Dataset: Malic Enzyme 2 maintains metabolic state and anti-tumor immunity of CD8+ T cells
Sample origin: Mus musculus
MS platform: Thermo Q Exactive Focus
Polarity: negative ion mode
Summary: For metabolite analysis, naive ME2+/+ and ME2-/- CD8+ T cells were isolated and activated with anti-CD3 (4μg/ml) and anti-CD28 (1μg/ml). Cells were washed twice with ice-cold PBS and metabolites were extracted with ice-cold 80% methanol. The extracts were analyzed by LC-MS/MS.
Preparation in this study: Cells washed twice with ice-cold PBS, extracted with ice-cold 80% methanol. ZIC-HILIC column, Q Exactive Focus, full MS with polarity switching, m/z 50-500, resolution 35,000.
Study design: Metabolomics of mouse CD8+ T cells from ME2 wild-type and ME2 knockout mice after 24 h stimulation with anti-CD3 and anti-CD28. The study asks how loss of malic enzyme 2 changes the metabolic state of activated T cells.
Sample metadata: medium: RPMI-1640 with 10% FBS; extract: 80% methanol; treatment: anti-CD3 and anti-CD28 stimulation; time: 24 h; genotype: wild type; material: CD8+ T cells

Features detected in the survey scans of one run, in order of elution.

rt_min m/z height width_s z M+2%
8.21 599.322 6.0e5 5 1 -
8.21 137.036 1.7e5 17 - -
8.23 110.899 3.9e5 162 - -
8.24 306.939 1.6e5 179 - -
8.26 839.659 1.7e5 16 - -
8.27 92.928 2.5e5 7 - -
8.27 331.961 2.1e5 60 - -
8.29 106.041 6.5e5 6 - -
8.29 117.020 1.8e5 75 - -
8.32 192.959 4.2e5 33 - -
8.32 128.036 2.2e5 69 - -
8.33 112.999 1.7e5 58 - -
8.35 128.999 1.9e5 55 - -
8.35 194.956 1.5e5 28 - -
8.37 80.975 1.7e5 24 - -
8.37 130.051 1.6e5 61 - -
8.40 75.009 8.2e5 44 - -
8.40 166.018 1.8e5 11 - -
8.40 228.205 1.4e5 93 - -
8.41 146.867 2.0e6 28 - -
8.41 144.870 1.9e6 28 - -
8.41 115.040 5.5e5 27 - -
8.41 199.049 1.3e5 7 - -
8.43 148.864 6.5e5 25 - -
8.43 168.914 2.7e5 26 - -
8.43 170.912 1.7e5 26 - -
8.44 114.936 1.6e6 5 - -
8.44 130.889 9.0e5 16 1 35
8.44 128.892 8.4e5 18 - -
8.44 187.010 5.0e5 6 - -
8.44 204.826 3.9e5 4 - -
8.44 452.097 3.2e5 7 1 -
8.44 202.829 2.3e5 5 - -
8.44 154.899 2.3e5 6 - -
8.44 206.823 2.1e5 4 - -
8.44 252.037 1.6e5 12 - -
8.44 198.955 1.5e5 7 - -
8.44 156.896 1.4e5 9 - -
8.46 155.911 1.9e6 4 - -
8.46 157.908 1.7e6 4 1 26
8.46 141.017 1.2e6 63 - -
8.46 157.037 9.5e5 11 - -
8.46 268.801 7.8e5 4 - -
8.46 156.913 6.8e5 53 - -
8.46 178.943 6.3e5 11 - -
8.46 262.784 6.2e5 4 - -
8.46 134.895 5.9e5 5 - -
8.46 270.798 5.1e5 4 - -
8.46 264.781 4.6e5 4 - -
8.46 171.889 4.4e5 4 - -
8.46 266.804 4.3e5 5 - -
8.46 164.928 4.0e5 8 - -
8.46 210.843 3.4e5 4 - -
8.46 260.787 3.3e5 4 - -
8.46 152.884 2.9e5 5 - -
8.46 143.108 2.9e5 75 - -
8.46 208.846 2.8e5 4 - -
8.46 150.887 2.7e5 6 - -
8.46 173.886 2.7e5 4 - -
8.46 180.940 2.3e5 10 - -
8.46 284.775 2.1e5 4 - -
8.46 126.904 2.1e5 6 - -
8.46 136.892 2.0e5 5 - -
8.46 224.068 1.9e5 5 - -
8.46 303.025 1.7e5 6 - -
8.46 272.795 1.7e5 4 - -
8.46 128.901 1.6e5 5 - -
8.46 212.840 1.5e5 4 - -
8.46 166.925 1.5e5 9 - -
8.46 213.186 1.5e5 92 - -
8.46 258.056 1.4e5 6 - -
8.47 127.001 1.2e6 6 - -
8.47 146.966 6.2e5 3 - -
8.47 121.944 5.0e5 4 - -
8.47 172.994 4.6e5 5 - -
8.47 102.957 3.9e5 11 - -
8.47 167.837 2.7e5 5 - -
8.47 169.834 2.3e5 5 - -
8.47 226.000 2.3e5 6 - -
8.47 226.997 2.1e5 13 - -
8.47 125.901 2.1e5 88 - -
8.47 96.970 2.0e5 8 - -
8.47 218.007 1.8e5 45 - -
8.47 136.933 1.4e5 14 - -
8.49 146.961 5.5e5 4 - -
8.49 98.025 4.4e5 26 - -
8.49 170.834 1.4e5 12 - -
8.50 174.956 1.8e6 5 - -
8.50 119.947 1.7e6 27 - -
8.50 106.041 1.1e6 7 - -
8.50 83.025 7.5e5 6 - -
8.50 103.040 4.3e5 8 - -
8.50 112.052 2.5e5 13 - -
8.50 158.871 1.5e5 7 - -
8.52 114.936 2.0e6 6 - -
8.52 115.040 5.5e5 7 - -
8.52 145.000 1.7e5 10 - -
8.52 137.025 1.4e5 63 - -
8.54 130.088 3.8e5 12 - -
8.54 129.056 3.6e5 39 - -
8.55 187.010 7.4e5 7 - -
8.55 97.004 1.4e5 13 - -
8.57 157.037 8.5e5 8 1 -
8.61 208.935 2.3e5 30 - -
8.63 98.025 5.4e5 26 - -
8.63 172.958 2.7e5 36 - -
8.64 146.966 1.8e6 12 - -
8.64 127.002 1.6e6 10 - -
8.64 121.030 8.1e5 14 - -
8.66 146.961 8.4e5 13 - -
8.66 94.981 5.8e5 17 - -
8.69 106.041 1.6e6 6 - -
8.69 109.041 2.1e5 7 - -
8.71 127.002 1.6e6 17 - -
8.71 174.002 5.2e5 10 - -
8.71 119.017 4.7e5 18 - -
8.71 82.954 1.4e5 41 - -
8.72 146.966 1.8e6 5 - -
8.72 187.010 9.7e5 14 - -
8.72 104.954 1.8e5 39 - -
8.72 196.995 1.6e5 38 - -
8.74 94.925 6.5e5 8 - -
8.75 115.040 6.2e5 18 - -
8.77 130.088 6.9e5 14 - -
8.77 102.957 5.0e5 20 - -
8.77 119.017 4.2e5 4 - -
8.78 146.961 9.3e5 8 - -
8.78 174.002 6.3e5 4 - -
8.80 98.907 8.0e5 33 - -
8.80 76.970 1.5e5 40 - -
8.82 130.088 7.6e5 7 - -
8.83 92.928 1.7e6 5 - -
8.83 94.925 1.2e6 3 - -
8.83 83.025 5.6e5 20 - -
8.83 106.041 4.7e5 5 - -
8.83 178.943 4.7e5 27 - -
8.83 170.834 2.1e5 4 - -
8.83 168.837 1.6e5 5 - -
8.88 172.995 1.0e6 24 - -
8.88 187.010 9.3e5 16 - -
8.88 146.983 4.1e5 32 - -
8.92 106.041 3.5e5 4 - -
8.94 146.961 1.2e6 10 1 -
8.94 174.993 4.0e5 32 - -
8.94 100.904 3.1e5 66 - -
8.94 133.051 1.5e5 30 - -
8.94 102.902 1.4e5 66 - -
8.95 454.112 1.8e6 12 1 8
8.95 151.026 7.0e5 6 - -
8.95 376.135 1.6e5 12 1 -
8.97 102.957 4.8e5 18 - -
8.97 476.094 1.6e5 12 - -
8.98 106.041 4.1e5 4 - -
8.98 552.093 3.1e5 12 1 -
9.00 146.966 1.6e6 4 - -
9.00 129.976 3.1e5 17 - -
9.00 242.944 1.6e5 36 - -
9.03 90.028 6.4e5 32 - -
9.03 118.966 1.3e5 54 - -
9.05 114.937 2.1e6 11 - -
9.05 160.977 1.0e6 61 - -
9.05 145.000 3.3e5 50 - -
9.06 89.023 4.4e5 6 - -
9.06 256.960 2.7e5 46 - -
9.08 146.966 1.5e6 5 - -
9.08 127.002 1.5e6 10 - -
9.08 98.907 7.7e5 14 - -
9.08 332.946 1.6e5 40 - -
9.09 172.995 1.2e6 14 - -
9.11 106.041 2.3e6 5 - -
9.11 146.961 1.3e6 14 - -
9.11 146.983 8.3e5 7 - -
9.11 115.040 7.6e5 27 - -
9.14 114.937 2.2e6 6 - -
9.14 189.975 3.8e5 54 - -
9.14 267.073 1.4e5 12 - -
9.17 173.995 1.9e5 46 - -
9.18 106.041 2.0e6 5 - -
9.18 146.966 1.2e6 5 - -
9.18 145.052 1.5e5 6 - -
9.18 262.990 1.3e5 19 - -
9.20 174.002 2.4e6 11 - -
9.20 116.935 1.2e6 48 - -
9.21 91.004 2.9e5 37 - -
9.21 115.021 2.8e5 16 - -
9.21 178.949 1.4e5 38 - -
9.23 158.979 5.6e5 41 1 -
9.23 130.984 2.0e5 36 - -
9.23 286.970 1.4e5 16 - -
9.23 264.992 1.3e5 9 - -
9.24 172.994 1.1e6 12 - -
9.24 87.009 6.4e5 22 - -
9.24 126.905 2.4e5 4 - -
9.26 100.905 4.0e5 66 - -
9.26 157.000 2.2e5 15 - -
9.28 146.962 1.3e6 7 - -
9.28 98.907 7.7e5 13 - -
9.28 188.046 6.9e5 12 1 -
9.28 123.902 5.3e5 87 - -
9.28 187.049 2.0e5 10 - -
9.28 187.045 1.7e5 5 - -
9.28 183.005 1.4e5 28 - -
9.29 263.009 5.0e5 14 - -
9.29 241.031 2.3e5 15 - -
9.29 217.012 2.1e5 16 - -
9.29 389.039 1.5e5 14 - -
9.29 252.980 1.4e5 11 - -
9.29 329.017 1.3e5 12 - -
9.29 447.048 1.3e5 11 - -
9.31 218.983 1.4e6 16 1 -
9.31 146.961 1.3e6 12 - -
9.31 146.983 8.8e5 15 - -
9.31 307.035 4.2e5 10 - -
9.31 313.052 2.4e5 10 - -
9.31 200.024 2.2e5 15 - -
9.31 190.988 2.0e5 20 - -
9.31 128.960 1.4e5 14 - -
9.32 186.046 2.2e6 12 - -
9.32 157.012 1.3e6 22 1 -
9.32 232.998 1.2e6 17 1 -
9.32 221.013 1.1e6 12 1 3
9.32 75.009 7.5e5 60 - -
9.32 289.102 3.7e5 12 1 -
9.32 71.014 2.6e5 19 - -
9.32 192.965 2.5e5 49 - -
9.32 353.045 2.3e5 12 - -
9.32 300.986 2.0e5 17 - -
9.32 419.049 1.9e5 8 - -
9.32 235.014 1.7e5 10 - -
9.32 441.031 1.7e5 11 - -
9.34 277.025 3.5e5 14 - -
9.34 148.980 3.3e5 24 - -
9.34 129.017 1.8e5 15 - -
9.34 375.023 1.6e5 9 - -
9.34 217.021 1.6e5 16 - -
9.34 425.066 1.4e5 7 - -
9.35 229.135 8.5e5 13 1 -
9.35 171.028 3.5e5 27 - -
9.35 373.085 2.1e5 14 - -
9.35 190.976 1.7e5 37 - -
9.35 345.012 1.4e5 16 - -
9.35 329.095 1.4e5 13 - -
9.37 89.013 3.0e5 6 - -
9.37 197.005 2.2e5 20 - -
9.37 235.046 1.7e5 17 - -
9.37 130.051 1.6e5 19 - -
9.37 205.003 1.5e5 9 - -
9.37 273.125 1.5e5 13 - -
9.38 187.010 1.4e6 4 1 16
9.38 121.030 8.9e5 40 - -
9.38 129.056 4.6e5 84 - -
9.38 171.015 1.5e5 19 - -
9.40 247.014 4.1e5 18 - -
9.40 88.041 4.0e5 20 - -
9.40 530.111 3.7e5 9 1 21
9.41 115.040 8.7e5 15 1 -
9.41 270.975 3.1e5 13 - -
9.41 157.087 3.0e5 109 - -
9.41 206.981 2.8e5 11 - -
9.41 189.041 2.5e5 15 - -
9.41 188.011 2.3e5 14 - -
9.41 159.015 1.9e5 16 - -
9.43 171.103 6.5e5 154 - -
9.43 240.049 4.1e5 7 - -
9.43 157.124 2.7e5 9 - -
9.43 109.041 2.4e5 9 - -
9.43 346.962 1.5e5 10 - -
9.43 183.016 1.5e5 14 - -
9.44 130.088 1.6e6 11 - -
9.44 219.107 4.5e5 15 - -
9.46 106.041 2.2e6 6 - -
9.46 121.030 1.1e6 5 - -
9.46 284.991 4.1e5 12 - -
9.46 119.947 4.1e5 28 - -
9.46 192.959 2.1e5 17 - -
9.46 142.975 1.7e5 11 - -
9.47 83.025 9.3e5 20 - -
9.47 164.072 8.2e5 8 - -
9.47 299.007 4.3e5 17 - -
9.47 374.993 2.3e5 10 1 -
9.47 102.957 2.0e5 8 - -
9.47 94.925 1.8e5 33 - -
9.47 170.834 1.7e5 5 - -
9.47 82.030 1.6e5 6 - -
9.47 264.946 1.5e5 15 - -
9.49 272.009 2.6e5 11 - -
9.49 360.977 2.2e5 11 - -
9.50 119.017 5.9e5 9 - -
9.50 203.023 4.5e5 17 - -
9.52 112.986 1.9e6 9 - -
9.52 185.994 6.0e5 7 - -
9.52 202.027 4.2e5 18 - -
9.52 202.029 2.1e5 16 - -
9.52 256.996 1.6e5 10 - -
9.53 220.996 3.7e5 17 - -
9.53 212.024 1.4e5 9 - -
9.55 94.981 9.6e5 8 - -
9.55 115.040 8.3e5 28 - -
9.55 196.023 6.2e5 13 - -
9.55 286.025 4.5e5 12 - -
9.55 137.036 2.0e5 18 - -
9.56 279.060 1.6e6 7 1 -
9.56 106.041 1.5e6 3 - -
9.56 210.039 9.1e5 12 1 -
9.56 150.017 4.3e5 16 - -
9.56 111.020 3.8e5 11 - -
9.56 226.004 3.2e5 12 - -
9.56 146.046 3.1e5 8 - -
9.56 232.021 3.0e5 12 - -
9.56 301.042 2.7e5 7 - -
9.56 74.025 2.5e5 22 - -
9.56 187.991 2.3e5 13 - -
9.56 116.035 2.0e5 8 - -
9.56 182.032 1.8e5 6 - -
9.56 72.993 1.8e5 46 - -
9.56 190.010 1.6e5 13 - -
9.58 213.013 1.5e6 13 - -
9.58 121.030 1.2e6 11 1 -
9.58 227.961 5.8e5 6 - -
9.58 287.053 4.5e5 9 1 -
9.58 187.098 3.4e5 17 1 -
9.58 183.993 2.0e5 6 - -
9.58 135.895 1.6e5 7 - -
9.60 116.935 1.5e6 17 - -
9.60 167.021 1.4e6 10 1 -
9.60 134.895 1.1e6 6 - -
9.60 116.929 7.5e5 6 - -
9.60 156.913 4.2e5 165 - -
9.60 136.892 3.9e5 17 - -
9.60 323.024 2.2e5 8 - -
9.60 207.976 2.2e5 14 - -
9.60 132.982 1.7e5 25 - -
9.61 165.020 5.3e5 17 1 -
9.61 255.982 1.8e5 11 - -
9.63 94.981 1.4e6 5 - -
9.63 102.020 6.9e5 17 - -
9.64 236.953 1.5e5 20 - -
9.66 116.929 8.5e5 8 - -
9.66 99.926 1.4e5 49 - -
9.67 109.041 2.6e5 4 - -
9.69 121.030 1.1e6 5 - -
9.72 203.083 1.8e6 17 1 -
9.72 176.984 3.3e5 14 - -
9.72 194.906 3.2e5 18 - -
9.73 141.924 2.8e5 267 - -
9.73 84.991 1.4e5 88 - -
9.75 167.021 1.1e6 13 - -
9.75 157.124 5.9e5 42 - -
9.75 135.030 3.2e5 19 - -
9.75 191.995 1.5e5 16 - -
9.75 281.997 1.4e5 17 - -
9.76 127.001 2.3e6 4 - -
9.76 284.268 1.1e6 319 - -
9.76 121.030 1.1e6 27 - -
9.76 116.929 6.5e5 6 - -
9.76 289.102 5.9e5 10 1 -
9.76 107.036 3.0e5 6 - -
9.76 79.957 2.4e5 7 - -
9.76 145.052 2.0e5 5 - -
9.76 82.030 2.0e5 8 - -
9.76 87.045 1.4e5 35 - -
9.76 222.031 1.4e5 13 - -
9.78 119.017 1.6e6 16 - -
9.78 199.171 1.2e6 46 - -
9.78 229.135 1.0e6 10 1 -
9.78 73.030 4.9e5 22 - -
9.78 246.075 3.8e5 16 - -
9.78 275.032 3.6e5 16 - -
9.78 211.002 2.5e5 10 - -
9.78 273.125 2.4e5 8 1 -
9.78 329.095 2.0e5 10 - -
9.78 232.059 1.5e5 22 - -
9.79 147.045 6.9e5 17 1 -
9.79 208.985 6.2e5 17 - -
9.79 182.032 6.2e5 12 1 -
9.79 271.004 5.2e5 13 - -
9.79 139.026 2.7e5 12 - -
9.81 83.025 1.1e6 40 - -
9.81 134.895 8.9e5 9 - -
9.81 172.958 5.7e5 17 - -
9.81 181.966 4.1e5 17 - -
9.81 132.057 3.5e5 6 - -
9.81 91.030 3.2e5 6 - -
9.81 373.085 2.8e5 10 1 -
9.81 79.957 2.2e5 9 - -
9.81 171.068 1.6e5 7 - -
9.81 118.041 1.6e5 6 - -
9.84 208.935 1.3e5 11 - -
9.85 127.001 2.1e6 6 - -
9.85 146.966 1.4e6 20 - -
9.87 205.160 3.8e5 44 - -
9.87 196.995 3.2e5 25 - -
9.87 188.046 2.1e5 9 - -
9.90 106.041 1.1e6 5 - -
9.92 171.139 9.6e5 46 - -
9.92 185.994 8.0e5 4 - -
9.92 242.079 1.6e5 14 - -
9.93 190.010 2.1e5 13 - -
9.95 115.077 1.8e5 35 - -
9.96 127.001 1.7e6 12 - -
